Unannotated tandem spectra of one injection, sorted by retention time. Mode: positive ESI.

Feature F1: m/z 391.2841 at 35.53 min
113.092 / 27
137.169 / 2
148.991 / 100
167.004 / 22
261.088 / 16
279.134 / 85
373.362 / 13

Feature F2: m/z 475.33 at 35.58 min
361.250 / 2
362.212 / 8
363.228 / 13
417.331 / 8
418.303 / 62
419.258 / 100
457.387 / 4

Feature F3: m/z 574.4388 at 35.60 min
227.179 / 100
228.196 / 44
255.215 / 94
256.277 / 46
427.401 / 11
455.444 / 15
461.385 / 22
462.429 / 18
473.333 / 23
515.520 / 20
516.508 / 15
517.400 / 18
518.502 / 29
529.302 / 14
555.500 / 32
556.494 / 100
557.488 / 39
565.560 / 24

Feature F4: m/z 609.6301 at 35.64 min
112.124 / 3
115.129 / 4
115.842 / 3
134.083 / 3
227.744 / 4
298.311 / 28
310.934 / 4
312.326 / 100
439.203 / 12
479.233 / 16
489.233 / 4
495.267 / 8
497.244 / 18
535.296 / 16
553.308 / 41
579.087 / 4
591.360 / 11
592.124 / 4

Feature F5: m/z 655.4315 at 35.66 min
339.408 / 11
341.400 / 14
356.422 / 8
371.271 / 11
421.337 / 8
523.508 / 10
525.416 / 13
529.502 / 14
543.438 / 100
553.564 / 13
563.704 / 10
581.750 / 12
595.523 / 17
599.450 / 63
618.937 / 23
636.958 / 11
637.620 / 62
638.467 / 39

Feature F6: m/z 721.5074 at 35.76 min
113.155 / 5
120.943 / 5
134.839 / 5
152.941 / 7
184.073 / 100
185.078 / 6
283.269 / 7
330.843 / 5
394.704 / 6
428.192 / 6
432.392 / 6
443.105 / 5
450.381 / 6
489.237 / 5
489.279 / 6
495.267 / 10
551.322 / 15
687.807 / 6

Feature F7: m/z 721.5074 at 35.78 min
184.021 / 42
312.379 / 37
409.701 / 24
536.577 / 24
606.536 / 23
631.450 / 20
633.608 / 23
645.712 / 27
647.244 / 24
661.476 / 100
662.711 / 22
663.552 / 69
665.427 / 25
695.799 / 28
702.687 / 29
703.573 / 88
704.657 / 74
710.044 / 30

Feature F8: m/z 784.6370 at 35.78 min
120.966 / 4
184.074 / 61
185.076 / 2
207.999 / 38
298.311 / 3
305.130 / 6
309.277 / 2
312.327 / 29
312.362 / 2
361.193 / 100
417.256 / 80
473.318 / 26
577.520 / 11
599.501 / 5

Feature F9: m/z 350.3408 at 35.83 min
98.112 / 53
112.098 / 70
125.160 / 14
126.157 / 12
139.091 / 9
181.188 / 10
182.086 / 12
206.165 / 15
210.204 / 12
221.155 / 9
222.153 / 23
252.265 / 22
266.217 / 14
294.325 / 15
306.285 / 9
308.367 / 15
332.349 / 100
333.290 / 28

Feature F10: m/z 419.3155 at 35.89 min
113.149 / 14
127.131 / 85
141.174 / 12
149.097 / 8
167.138 / 3
261.110 / 14
275.116 / 100
279.127 / 6
289.049 / 14
293.204 / 25
307.225 / 4
362.240 / 9
363.243 / 24
401.427 / 9

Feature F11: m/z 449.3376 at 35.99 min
109.086 / 7
123.099 / 9
137.127 / 4
151.162 / 5
165.167 / 5
193.205 / 4
291.197 / 4
333.388 / 4
351.240 / 4
375.285 / 5
389.338 / 7
391.394 / 9
393.287 / 8
403.436 / 6
407.466 / 5
413.484 / 14
431.400 / 100
432.406 / 4

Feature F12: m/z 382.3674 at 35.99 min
95.085 / 3
97.101 / 3
99.044 / 5
109.101 / 3
123.117 / 3
282.316 / 24
284.332 / 33
298.310 / 3
312.327 / 8
322.347 / 14
323.332 / 100
340.358 / 9
352.358 / 5
354.374 / 28
364.359 / 12
382.371 / 60

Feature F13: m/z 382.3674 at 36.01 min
284.334 / 30
285.175 / 3
322.355 / 7
323.347 / 35
324.330 / 9
326.981 / 16
337.354 / 6
346.361 / 3
354.380 / 100
364.361 / 60
365.418 / 10

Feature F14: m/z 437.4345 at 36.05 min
95.113 / 27
109.110 / 52
111.104 / 30
123.093 / 51
125.114 / 37
137.117 / 33
151.140 / 68
153.144 / 19
165.167 / 35
179.201 / 26
191.198 / 22
193.190 / 46
207.197 / 17
391.343 / 19
392.336 / 17
401.463 / 50
419.428 / 100
420.349 / 18

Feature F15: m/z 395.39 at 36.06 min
95.085 / 57
97.101 / 47
107.085 / 16
109.101 / 100
111.117 / 49
121.101 / 24
123.117 / 92
125.096 / 8
125.133 / 12
127.112 / 12
135.117 / 24
137.133 / 43
149.133 / 32
151.148 / 46
163.148 / 16
165.164 / 18
177.164 / 12
191.180 / 22

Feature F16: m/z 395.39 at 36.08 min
109.087 / 11
111.144 / 6
123.119 / 9
151.134 / 11
163.178 / 3
179.129 / 4
233.219 / 6
249.262 / 6
265.296 / 3
267.323 / 3
293.235 / 3
311.261 / 3
335.361 / 7
339.408 / 4
349.394 / 3
359.407 / 30
377.386 / 100
378.307 / 12

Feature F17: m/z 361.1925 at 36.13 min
249.068 / 22
305.131 / 79
361.193 / 100

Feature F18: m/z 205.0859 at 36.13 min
98.967 / 31
121.102 / 57
134.043 / 26
135.081 / 30
135.117 / 92
149.133 / 100
205.089 / 58

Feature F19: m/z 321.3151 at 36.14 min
93.070 / 4
95.085 / 23
97.065 / 5
97.101 / 25
107.085 / 4
109.101 / 19
111.081 / 8
111.117 / 14
121.101 / 10
123.117 / 12
125.133 / 5
135.117 / 14
137.133 / 7
149.133 / 10
163.148 / 6
265.063 / 6
303.305 / 26
321.315 / 100

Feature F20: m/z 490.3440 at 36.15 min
95.047 / 2
98.915 / 2
109.101 / 4
112.085 / 2
278.732 / 2
318.023 / 2
321.126 / 13
322.130 / 17
377.188 / 44
378.027 / 2
378.192 / 100
433.250 / 5
434.254 / 29

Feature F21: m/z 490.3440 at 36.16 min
377.224 / 4
378.191 / 11
433.340 / 23
434.293 / 100
472.454 / 10
473.410 / 14

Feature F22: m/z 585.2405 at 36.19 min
211.191 / 34
340.003 / 21
363.199 / 2
419.234 / 6
441.373 / 10
442.357 / 7
475.324 / 11
529.391 / 11
566.663 / 12
567.704 / 72
568.338 / 100

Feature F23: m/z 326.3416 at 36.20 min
95.114 / 5
124.163 / 4
163.130 / 5
220.147 / 3
224.243 / 3
228.284 / 6
240.100 / 4
241.067 / 3
242.196 / 5
250.899 / 5
256.311 / 6
266.240 / 6
269.281 / 6
280.333 / 10
284.351 / 9
298.317 / 56
308.328 / 100
309.228 / 21

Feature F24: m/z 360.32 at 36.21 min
249.068 / 5
305.131 / 36
360.325 / 100

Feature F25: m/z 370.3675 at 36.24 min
109.123 / 2
296.273 / 11
314.315 / 36
314.952 / 2
325.364 / 6
335.368 / 17
340.406 / 3
352.413 / 100
353.326 / 14

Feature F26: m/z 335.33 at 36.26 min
95.090 / 9
111.115 / 13
121.096 / 6
123.138 / 20
125.086 / 17
135.173 / 8
139.172 / 5
149.171 / 11
151.124 / 7
163.166 / 7
165.193 / 8
167.125 / 31
177.209 / 11
181.231 / 5
191.187 / 42
209.243 / 7
279.313 / 5
317.336 / 100

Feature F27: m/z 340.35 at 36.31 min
149.195 / 2
213.241 / 3
255.270 / 2
256.300 / 4
269.226 / 2
303.345 / 5
304.350 / 15
305.333 / 48
322.364 / 23
323.357 / 100

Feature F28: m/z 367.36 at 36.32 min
95.107 / 6
109.125 / 10
111.119 / 10
123.120 / 13
125.123 / 9
137.139 / 10
149.135 / 13
151.141 / 7
163.057 / 5
165.200 / 5
191.169 / 17
205.178 / 6
233.282 / 5
255.316 / 5
283.316 / 6
311.271 / 11
331.379 / 38
349.383 / 100

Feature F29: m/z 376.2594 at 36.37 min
95.118 / 12
109.035 / 18
123.121 / 25
125.093 / 9
151.190 / 17
157.120 / 12
165.167 / 14
207.198 / 22
208.158 / 21
264.223 / 11
293.218 / 65
302.303 / 15
320.213 / 48
321.138 / 73
341.295 / 17
357.421 / 25
358.328 / 100
359.254 / 86

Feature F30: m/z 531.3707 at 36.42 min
123.038 / 4
186.171 / 3
403.386 / 8
415.677 / 3
429.418 / 7
431.450 / 3
441.427 / 3
457.310 / 12
459.503 / 7
471.119 / 4
473.465 / 15
475.315 / 100
485.844 / 7
486.456 / 20
495.497 / 9
501.520 / 5
513.424 / 69
514.333 / 10

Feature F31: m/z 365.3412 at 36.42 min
95.085 / 50
97.101 / 27
109.101 / 86
111.117 / 25
113.060 / 100
123.081 / 34
123.117 / 81
127.075 / 28
137.096 / 42
137.133 / 71
141.091 / 26
151.112 / 27
151.148 / 63
155.107 / 35
165.164 / 30
179.144 / 25
347.332 / 34
365.341 / 56

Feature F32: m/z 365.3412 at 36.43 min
137.098 / 11
151.102 / 10
169.099 / 10
183.144 / 11
197.124 / 15
207.143 / 10
211.146 / 15
225.184 / 21
239.197 / 20
253.159 / 15
267.250 / 19
281.218 / 26
291.272 / 12
295.239 / 17
309.281 / 11
319.325 / 30
329.303 / 9
347.352 / 100

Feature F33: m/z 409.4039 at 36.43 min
95.085 / 57
97.101 / 52
109.101 / 100
111.117 / 59
121.101 / 11
123.117 / 94
125.133 / 31
127.112 / 14
135.117 / 11
137.133 / 52
141.128 / 11
149.133 / 15
151.148 / 56
163.148 / 16
165.164 / 27
191.180 / 13
391.393 / 15
409.405 / 28

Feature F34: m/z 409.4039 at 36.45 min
95.123 / 7
97.130 / 5
109.139 / 12
123.139 / 15
125.129 / 10
137.146 / 8
151.138 / 18
179.212 / 6
191.226 / 6
193.215 / 9
207.208 / 5
233.235 / 4
267.257 / 5
293.319 / 4
353.396 / 6
365.286 / 6
373.432 / 20
391.415 / 100

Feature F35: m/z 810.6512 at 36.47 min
207.979 / 3
338.354 / 3
361.157 / 5
417.189 / 16
473.279 / 100
603.585 / 2
625.541 / 23
723.587 / 3
792.654 / 4

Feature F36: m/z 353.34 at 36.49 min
83.108 / 3
123.109 / 14
125.144 / 8
143.184 / 7
151.169 / 5
167.181 / 12
191.234 / 6
209.215 / 3
213.077 / 3
225.237 / 3
227.282 / 3
233.273 / 5
279.253 / 4
295.335 / 10
297.349 / 15
321.361 / 8
335.374 / 100
336.413 / 7

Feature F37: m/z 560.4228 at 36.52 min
419.474 / 8
473.356 / 100
475.423 / 8
476.412 / 36
486.116 / 9
497.547 / 14
499.526 / 9
500.483 / 7
502.572 / 15
504.402 / 18
514.831 / 14
515.518 / 10
517.577 / 13
525.353 / 23
541.760 / 29
542.555 / 66
543.531 / 28
552.133 / 7

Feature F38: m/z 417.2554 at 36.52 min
249.068 / 2
305.131 / 24
361.194 / 100
417.256 / 10

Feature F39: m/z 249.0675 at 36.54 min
67.079 / 3
81.112 / 4
109.105 / 21
123.132 / 23
124.124 / 3
125.166 / 5
131.160 / 3
133.051 / 9
149.158 / 15
161.141 / 5
165.167 / 27
177.199 / 14
191.147 / 12
213.214 / 9
221.251 / 12
230.276 / 3
231.208 / 100
232.164 / 4

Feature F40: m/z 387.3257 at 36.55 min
149.060 / 2
173.096 / 23
177.091 / 4
201.128 / 100
219.138 / 7
387.326 / 92

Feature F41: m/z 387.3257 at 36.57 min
105.070 / 3
149.076 / 4
173.089 / 7
201.126 / 100
203.168 / 2
205.257 / 2
219.121 / 9
327.344 / 2
331.224 / 5
352.374 / 3
369.279 / 29
370.338 / 73

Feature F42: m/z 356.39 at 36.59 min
184.232 / 13
212.233 / 17
240.199 / 8
268.323 / 3
270.318 / 3
282.330 / 2
296.271 / 2
300.305 / 67
314.350 / 6
328.409 / 16
338.345 / 100
339.298 / 10

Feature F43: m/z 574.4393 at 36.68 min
227.238 / 89
228.208 / 27
256.239 / 39
427.370 / 11
461.436 / 11
462.461 / 24
473.456 / 19
500.529 / 12
515.514 / 14
516.564 / 16
517.550 / 14
518.618 / 51
529.530 / 16
539.531 / 21
555.573 / 50
556.536 / 100
557.482 / 46
565.406 / 16

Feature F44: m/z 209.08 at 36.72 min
85.121 / 2
133.139 / 2
135.117 / 2
149.052 / 100
152.182 / 3
163.179 / 3
167.020 / 62
182.116 / 9
191.125 / 95
191.803 / 2

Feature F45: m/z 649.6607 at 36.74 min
95.086 / 6
109.102 / 4
123.041 / 3
123.943 / 4
149.061 / 7
184.074 / 100
185.078 / 20
186.078 / 9
221.243 / 4
358.659 / 4
396.866 / 3
445.072 / 4
517.453 / 7
528.585 / 4
583.194 / 4
589.512 / 5
640.849 / 4

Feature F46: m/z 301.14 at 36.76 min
164.034 / 1
240.232 / 1
245.078 / 1
272.259 / 7
273.262 / 3
282.315 / 1
301.141 / 100

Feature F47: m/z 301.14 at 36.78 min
150.837 / 6
177.118 / 10
189.233 / 15
203.224 / 18
207.205 / 8
217.219 / 30
227.236 / 9
241.092 / 19
242.144 / 6
243.156 / 9
245.164 / 36
253.227 / 7
257.102 / 6
259.299 / 13
272.303 / 52
283.268 / 100
284.133 / 13
301.141 / 62

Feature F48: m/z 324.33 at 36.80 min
99.128 / 4
123.155 / 10
124.154 / 6
125.115 / 20
137.166 / 9
138.145 / 4
180.226 / 6
184.221 / 4
198.247 / 9
212.250 / 7
254.297 / 17
275.214 / 3
279.079 / 100
288.267 / 6
293.312 / 8
304.776 / 6
306.371 / 56
307.376 / 21

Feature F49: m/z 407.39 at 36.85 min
95.085 / 36
97.101 / 28
99.081 / 11
109.101 / 68
111.081 / 18
111.117 / 35
113.096 / 12
121.101 / 14
123.117 / 100
125.133 / 12
137.096 / 10
137.133 / 38
151.148 / 32
163.148 / 10
165.164 / 23
349.347 / 52
365.379 / 42
389.377 / 45

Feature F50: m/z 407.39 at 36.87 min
109.091 / 6
113.069 / 5
123.080 / 12
137.120 / 6
151.139 / 6
165.174 / 5
179.215 / 5
193.192 / 4
239.163 / 4
249.116 / 4
277.081 / 5
295.101 / 11
349.343 / 24
351.361 / 5
361.354 / 4
365.350 / 7
371.362 / 10
389.356 / 100

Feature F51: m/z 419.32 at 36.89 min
95.085 / 3
109.101 / 3
123.117 / 5
149.024 / 100
149.060 / 5
167.034 / 3
306.133 / 5
307.137 / 6
362.196 / 9
363.200 / 33

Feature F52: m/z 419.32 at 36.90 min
71.047 / 14
85.111 / 28
113.080 / 16
127.111 / 80
141.086 / 20
149.014 / 26
167.070 / 6
261.139 / 29
275.069 / 100
279.147 / 5
289.050 / 26
293.185 / 36
307.195 / 11
361.442 / 4
362.215 / 11
363.194 / 46
401.436 / 22
402.345 / 2

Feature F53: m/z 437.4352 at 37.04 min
95.082 / 35
97.103 / 33
109.063 / 75
111.100 / 45
123.115 / 66
125.093 / 49
137.113 / 50
139.087 / 28
151.110 / 99
153.151 / 24
165.128 / 46
179.154 / 37
191.162 / 31
193.146 / 58
207.160 / 22
233.189 / 25
401.386 / 56
419.379 / 100

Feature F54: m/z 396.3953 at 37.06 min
97.073 / 3
109.142 / 3
123.133 / 7
127.171 / 3
130.160 / 5
165.194 / 3
239.221 / 2
242.282 / 3
250.312 / 5
252.262 / 2
298.353 / 3
309.332 / 4
312.366 / 6
337.367 / 10
340.348 / 7
363.234 / 3
378.412 / 100
379.406 / 11

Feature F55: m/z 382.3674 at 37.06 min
95.085 / 4
97.101 / 2
99.044 / 6
109.101 / 4
123.117 / 3
282.316 / 2
284.332 / 35
298.311 / 4
322.348 / 2
323.331 / 100
340.358 / 6
352.358 / 5
354.373 / 32
364.360 / 19
382.371 / 68

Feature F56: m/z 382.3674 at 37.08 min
310.289 / 4
323.381 / 31
326.361 / 2
336.218 / 3
346.429 / 3
352.396 / 4
354.387 / 100
364.385 / 61
365.439 / 9

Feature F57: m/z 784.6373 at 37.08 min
120.966 / 4
184.074 / 26
207.999 / 12
305.131 / 13
361.193 / 100
417.256 / 28
473.316 / 3

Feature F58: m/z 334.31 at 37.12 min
101.058 / 6
123.048 / 7
125.121 / 6
137.159 / 13
141.188 / 6
149.063 / 9
151.130 / 8
161.168 / 6
168.117 / 6
208.226 / 13
236.185 / 17
242.107 / 8
252.192 / 6
264.238 / 11
278.280 / 8
306.166 / 7
316.379 / 100
317.326 / 24

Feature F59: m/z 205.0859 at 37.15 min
94.065 / 31
107.086 / 62
121.101 / 77
130.173 / 37
133.876 / 39
135.080 / 58
135.117 / 77
139.822 / 33
149.133 / 100
171.807 / 32
177.093 / 52
177.128 / 46
205.086 / 67

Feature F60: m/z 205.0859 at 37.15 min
121.157 / 5
123.036 / 3
135.074 / 17
145.141 / 6
149.027 / 100
163.208 / 9
164.146 / 3
170.152 / 4

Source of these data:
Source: Homo sapiens
Instrument: LTQ Orbitrap Velos
Study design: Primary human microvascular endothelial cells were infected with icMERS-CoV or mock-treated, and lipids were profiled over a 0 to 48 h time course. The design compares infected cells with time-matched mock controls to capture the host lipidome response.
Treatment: mock infection
Method: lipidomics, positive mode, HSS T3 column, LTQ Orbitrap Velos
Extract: MPLEx chloroform phase (lipids)
Time: 36 h
Material: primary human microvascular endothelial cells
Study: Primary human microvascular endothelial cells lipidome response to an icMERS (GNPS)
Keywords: omics, lipidomics, MERS-CoV
Accession: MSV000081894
